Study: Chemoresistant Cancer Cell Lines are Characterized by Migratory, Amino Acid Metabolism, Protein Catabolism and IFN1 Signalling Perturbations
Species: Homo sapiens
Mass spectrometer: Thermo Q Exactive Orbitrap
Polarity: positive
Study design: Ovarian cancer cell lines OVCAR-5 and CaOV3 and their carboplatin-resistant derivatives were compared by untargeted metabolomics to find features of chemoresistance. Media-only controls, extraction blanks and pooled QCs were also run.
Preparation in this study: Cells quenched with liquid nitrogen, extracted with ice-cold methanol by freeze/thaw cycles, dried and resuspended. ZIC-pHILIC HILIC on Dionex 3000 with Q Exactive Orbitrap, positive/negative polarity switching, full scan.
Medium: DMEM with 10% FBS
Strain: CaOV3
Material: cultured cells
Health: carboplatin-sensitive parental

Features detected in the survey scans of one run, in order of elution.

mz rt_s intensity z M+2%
732.5521 669 1.3e6 - -
149.1316 669 1.3e6 - -
150.9934 669 1.2e6 - -
407.1595 670 2.4e6 - -
855.9368 670 2.1e6 - -
376.2260 670 1.9e6 - -
321.0915 670 1.5e6 - -
855.8379 670 1.4e6 - -
150.0131 671 4.5e6 - -
950.5968 671 2.4e6 - -
171.1129 672 5.3e6 - -
150.0318 672 5.2e6 - -
188.1283 672 3.4e6 - -
170.1179 672 3.4e6 - -
150.1103 672 3.3e6 - -
213.9783 672 3.1e6 - -
341.9391 672 2.9e6 - -
343.9370 672 2.7e6 - -
238.9910 672 1.9e6 - -
341.7640 672 1.2e6 - -
150.0386 672 5.8e6 - -
196.0971 672 2.8e6 - -
191.0854 672 1.5e6 - -
294.1548 672 1.4e6 - -
761.5857 672 1.4e6 - -
415.7765 673 3.8e6 - -
243.0529 673 1.7e6 - -
1069.7932 674 2.5e6 - -
119.0686 674 9.5e5 - -
187.1080 675 1.8e6 - -
295.1285 675 1.6e6 - -
150.0064 675 1.5e6 - -
354.1487 676 3.9e6 - -
127.0728 676 1.7e6 - -
141.1136 676 1.4e6 - -
323.8503 676 1.3e6 - -
123.9645 676 1.1e6 - -
222.0879 676 9.4e5 - -
186.1128 677 3.8e6 - -
371.1482 677 3.2e6 - -
951.0406 677 3.0e6 - -
205.0713 677 2.7e6 - -
106.0494 677 2.6e6 - -
455.3495 677 1.9e6 - -
157.0608 677 1.8e6 - -
310.1498 677 1.7e6 - -
144.9935 677 1.5e6 - -
502.7111 677 1.4e6 - -
188.0479 677 9.7e5 - -
132.0809 678 5.4e6 1 -
217.1249 678 1.8e6 - -
205.0551 678 1.6e6 - -
417.7746 678 1.4e6 - -
335.1449 678 1.3e6 - -
145.0019 678 1.2e6 - -
240.1097 678 1.1e6 - -
340.2814 678 9.8e5 - -
213.1235 678 9.4e5 - -
132.9648 679 1.5e6 - -
205.1294 680 2.7e6 - -
951.2624 680 1.4e6 - -
432.1718 680 1.0e6 - -
142.0652 681 1.4e6 - -
200.1046 682 5.8e6 - -
130.0649 682 3.8e6 - -
147.0766 682 3.5e6 - -
117.0571 682 3.4e6 - -
194.8860 682 2.7e6 - -
353.1915 682 2.3e6 - -
115.0542 682 1.9e6 - -
170.0426 682 1.6e6 - -
856.0395 682 1.4e6 - -
1069.2942 682 1.3e6 - -
416.1847 682 6.9e6 1 -
278.1233 682 6.0e6 - -
170.0602 682 4.2e6 - -
431.1693 682 2.9e6 - -
143.0729 682 2.5e6 - -
191.0553 682 1.8e6 - -
431.2651 682 1.4e6 - -
221.0924 682 1.1e6 - -
130.9667 683 2.1e6 - -
422.2179 683 1.7e6 - -
276.1959 683 1.0e6 - -
448.1690 683 1.0e6 - -
147.9838 684 4.7e6 - -
411.7801 684 3.1e6 - -
950.8184 684 3.0e6 - -
168.0655 684 3.0e6 - -
236.9170 684 2.6e6 - -
123.0555 684 2.6e6 - -
205.1135 684 2.4e6 - -
308.0457 684 1.9e6 - -
455.1670 684 1.5e6 - -
205.1722 684 1.4e6 - -
697.5386 684 1.3e6 - -
199.0638 684 1.2e6 - -
186.0762 685 5.9e6 - -
950.9291 685 3.4e6 - -
194.0482 685 3.1e6 - -
144.9703 685 1.5e6 - -
1069.5447 686 3.5e6 - -
192.8877 686 3.3e6 - -
205.0600 686 2.4e6 - -
158.1177 686 1.4e6 - -
465.1691 686 1.3e6 - -
193.1420 686 1.3e6 - -
169.0586 686 1.2e6 - -
698.3256 686 9.5e5 - -
224.1129 687 5.1e6 - -
374.2365 687 2.5e6 - -
112.0871 687 2.2e6 - -
175.0714 687 1.9e6 - -
184.0724 687 1.7e6 - -
144.0656 687 1.6e6 - -
855.7385 687 1.2e6 - -
417.1010 688 1.1e6 - -
341.2624 689 4.9e6 - -
951.1524 689 2.5e6 - -
134.0813 689 1.8e6 - -
104.0530 689 1.8e6 - -
156.0771 689 1.4e6 - -
173.1366 689 1.3e6 - -
281.8206 689 1.2e6 - -
246.0950 690 5.8e6 1 -
1069.4181 690 1.7e6 - -
855.9402 690 1.6e6 - -
144.9729 690 1.1e6 - -
328.8420 691 1.4e6 - -
144.9602 691 1.0e6 - -
195.1347 692 2.1e6 - -
283.8186 692 1.2e6 - -
325.8487 692 1.2e6 - -
413.7781 692 5.0e6 - -
391.1711 692 1.6e6 - -
951.3733 692 9.3e5 - -
378.1325 693 1.5e6 - -
380.1347 693 1.1e6 - -
953.4841 694 9.6e5 - -
227.1141 695 1.3e6 - -
276.7279 695 1.1e6 - -
162.1127 696 2.0e6 - -
119.0163 697 4.4e6 - -
136.0428 697 2.2e6 - -
236.0725 697 2.1e6 - -
855.7410 699 1.4e6 - -
366.0968 700 9.4e5 - -
253.1089 702 1.6e6 - -
274.0943 702 1.6e6 - -
175.0229 702 1.0e6 - -
275.0908 702 5.0e6 1 -
276.1442 702 4.7e6 - -
270.1353 702 3.9e6 1 -
249.1574 702 3.0e6 1 -
182.0484 702 2.6e6 - -
194.1178 702 2.0e6 - -
269.1391 702 9.8e5 - -
235.0808 703 3.1e6 - -
170.0797 703 2.8e6 - -
212.0875 703 1.5e6 - -
144.1022 704 1.5e6 - -
157.0610 704 1.2e6 - -
144.9940 704 1.0e6 - -
173.0422 706 2.7e6 - -
202.0688 707 2.1e6 - -
395.2152 707 2.0e6 - -
950.5984 707 1.2e6 - -
164.0919 708 1.1e6 - -
351.2504 709 6.1e6 - -
147.0653 709 4.6e6 - -
402.1170 709 1.5e6 - -
192.0746 710 2.2e6 - -
217.0683 711 1.9e6 - -
275.0391 712 1.2e6 - -
332.1452 712 3.4e6 1 -
351.7519 712 2.4e6 - -
187.1079 713 2.3e6 - -
198.0893 713 1.1e6 - -
276.0067 713 1.0e6 - -
452.9045 713 9.9e5 - -
129.0548 714 4.8e6 - -
505.1272 714 4.8e6 1 -
124.0872 714 3.8e6 - -
527.1094 714 3.7e6 - -
273.0407 714 2.4e6 - -
214.0144 714 1.2e6 - -
361.9734 714 1.2e6 - -
101.0599 714 9.9e5 - -
549.0912 715 2.3e6 - -
363.9714 715 1.2e6 - -
143.0817 716 2.0e6 - -
244.0933 716 1.3e6 - -
673.1658 716 1.0e6 - -
278.1236 717 2.0e6 - -
1069.9244 717 1.0e6 - -
288.2534 717 9.4e5 - -
344.2546 718 1.9e6 - -
717.1291 718 1.0e6 - -
118.1175 719 2.8e6 - -
232.0556 719 2.5e6 - -
318.9752 719 1.9e6 - -
695.1484 719 1.7e6 - -
403.0323 720 2.9e6 1 -
118.0653 720 1.5e6 - -
571.0727 720 1.2e6 - -
118.1029 721 5.4e6 - -
247.1290 721 1.1e6 - -
156.1019 721 2.5e6 - -
118.1219 722 6.3e6 - -
253.0036 722 4.1e6 - -
296.9935 722 1.7e6 - -
520.1121 722 1.4e6 - -
96.0809 722 1.0e6 - -
570.4221 723 1.6e6 - -
118.7362 723 1.2e6 - -
296.0790 725 5.0e6 1 -
207.0192 725 4.0e6 - -
257.1472 725 1.6e6 - -
520.0369 725 9.5e5 - -
352.0717 726 4.8e6 - -
221.0348 726 3.6e6 - -
413.1583 726 2.2e6 - -
414.0722 726 2.1e6 - -
436.0547 726 1.9e6 - -
392.0648 726 1.7e6 - -
235.1652 726 1.5e6 - -
415.1569 726 1.2e6 - -
159.1130 727 5.4e6 - -
318.0611 727 2.7e6 1 45
133.0610 727 2.3e6 - -
223.0328 727 1.7e6 - -
118.1061 728 2.9e6 - -
352.1712 728 2.9e6 - -
118.0648 728 2.6e6 - -
118.1086 728 1.9e6 - -
491.1330 728 1.8e6 - -
235.0925 728 1.2e6 - -
140.0684 729 3.5e6 - -
385.0936 729 2.9e6 - -
298.0773 729 2.3e6 - -
440.1719 729 1.4e6 - -
524.1535 729 1.3e6 - -
341.1034 730 4.1e6 - -
209.0174 730 1.7e6 - -
469.0757 730 1.6e6 - -
546.1363 730 1.4e6 - -
480.1641 730 9.5e5 - -
118.1189 731 5.7e6 - -
407.0752 731 3.7e6 - -
330.0148 731 3.0e6 - -
241.1547 731 2.1e6 - -
553.0587 731 1.7e6 - -
637.0395 731 1.6e6 - -
447.0676 731 1.0e6 - -
497.9799 731 1.7e6 - -
189.1236 732 4.4e6 1 -
308.0069 732 3.7e6 - -
131.0816 732 2.2e6 - -
118.7390 732 1.8e6 - -
117.4404 732 1.7e6 - -
182.0483 733 4.0e6 - -
351.9967 733 3.2e6 - -
329.1740 733 3.1e6 - -
491.0576 733 1.7e6 - -
339.1760 733 1.5e6 - -
413.9971 733 1.4e6 - -
245.1496 733 9.9e5 - -
127.0505 734 5.0e6 - -
242.1152 734 2.1e6 - -
328.1060 734 1.7e6 - -
373.9784 735 3.9e6 - -
435.9791 735 2.2e6 - -
203.0535 735 1.2e6 - -
413.9714 735 9.5e5 - -
132.9649 735 9.5e5 - -
581.9619 737 2.0e6 - -
325.8485 738 1.2e6 - -
344.1335 739 5.3e6 1 -
116.0346 739 2.8e6 - -
349.1177 739 1.1e6 - -
116.1028 740 6.6e6 - -
352.2532 740 1.4e6 - -
349.2649 740 9.4e5 - -
341.2625 740 4.5e6 2 -
116.0985 740 1.4e6 - -
344.1012 740 1.1e6 - -
411.9810 741 1.6e6 - -
299.0954 741 1.4e6 - -
328.1614 741 1.2e6 - -
116.0503 742 2.2e6 - -
246.0310 742 1.2e6 - -
371.9631 743 3.6e6 - -
157.0974 743 2.4e6 - -
433.9637 743 1.8e6 - -
244.0168 743 1.6e6 - -
477.9274 743 1.0e6 - -
160.0345 744 5.6e6 - -
342.2388 744 5.2e6 1 -
201.0307 744 1.4e6 - -
229.1548 745 4.9e6 - -
349.9810 745 4.2e6 - -
305.9914 745 3.4e6 - -
115.4413 745 2.7e6 - -
297.0798 745 2.2e6 - -
121.0813 745 1.6e6 - -
144.9941 745 1.3e6 - -
327.9992 746 2.8e6 - -
116.7050 746 2.8e6 - -
495.9640 746 2.3e6 - -
221.0172 747 5.2e6 - -
309.9498 747 3.2e6 - -
557.9642 747 2.0e6 - -
601.9284 747 1.1e6 - -
307.9517 748 2.6e6 - -
747.9084 748 1.4e6 - -
160.0969 749 4.1e6 - -
212.0846 749 1.1e6 - -
116.0388 750 5.3e6 - -
579.9465 750 2.8e6 - -
663.9282 750 2.0e6 - -
411.9556 750 1.3e6 - -
831.8905 750 1.0e6 - -
116.0879 750 6.4e6 - -
415.7767 750 2.8e6 - -
205.0034 750 1.9e6 - -
358.8948 750 1.3e6 - -
116.0454 751 1.4e6 - -
173.0922 751 1.3e6 - -
341.7638 751 9.8e5 - -
106.0865 751 9.6e5 - -
404.1422 752 1.4e6 - -
123.9646 752 1.2e6 - -
403.1470 753 3.9e6 - -
446.8463 753 2.7e6 - -
654.8282 753 1.9e6 - -
201.5762 753 1.8e6 - -
325.8487 753 1.7e6 - -
326.8438 754 6.7e6 - -
362.2414 754 2.1e6 2 -
352.2533 754 2.0e6 - -
370.0133 754 1.3e6 - -
144.9941 754 1.3e6 - -
283.8189 754 1.1e6 - -
716.8295 755 3.3e6 - -
800.8114 755 3.0e6 - -
884.7906 755 1.8e6 - -
413.7780 756 4.5e6 - -
224.1282 756 2.8e6 - -
162.0573 756 2.5e6 - -
946.7928 756 1.2e6 - -
128.9438 756 1.1e6 - -
411.7801 757 3.2e6 - -
778.8281 757 2.8e6 - -
328.8419 757 1.6e6 - -
161.0919 757 1.3e6 - -
233.1244 758 5.4e6 - -
113.0348 758 1.1e6 - -
298.0957 758 1.1e6 - -
968.7721 758 9.7e5 - -
632.8469 759 4.2e6 - -
192.8880 759 3.2e6 - -
194.8862 759 2.7e6 - -
862.8100 759 1.4e6 - -
527.8867 759 1.3e6 - -
132.9646 759 1.2e6 - -
676.8093 760 1.2e6 - -
156.9853 760 1.0e6 - -
163.1099 760 5.0e6 - -
130.9666 760 2.8e6 - -
115.0504 760 2.7e6 - -
170.0849 760 1.0e6 - -
95.0606 760 9.7e5 - -
162.1309 761 5.1e6 - -
112.0870 761 2.5e6 - -
208.1182 761 1.7e6 - -
134.0815 761 1.6e6 - -
147.1150 762 1.4e6 - -
147.9781 762 1.4e6 - -
244.0937 762 1.0e6 - -
162.0941 763 6.2e6 - -
162.0859 763 4.6e6 - -
252.1080 763 2.2e6 - -
146.1385 763 1.4e6 - -
464.3347 763 1.2e6 - -
477.3315 763 1.2e6 - -
212.0875 763 1.1e6 - -
259.0929 763 1.1e6 - -
213.0987 764 6.6e6 - -
353.9908 764 4.8e6 - -
282.1181 764 3.5e6 - -
182.0497 764 2.2e6 - -
667.9376 764 2.0e6 - -
583.9557 764 2.0e6 - -
703.4975 764 1.6e6 - -
751.9196 764 1.6e6 - -
205.0976 764 1.3e6 - -
849.0083 764 1.1e6 - -
102.0916 764 1.1e6 - -
189.1233 764 9.8e5 - -
499.9759 765 4.8e6 - -
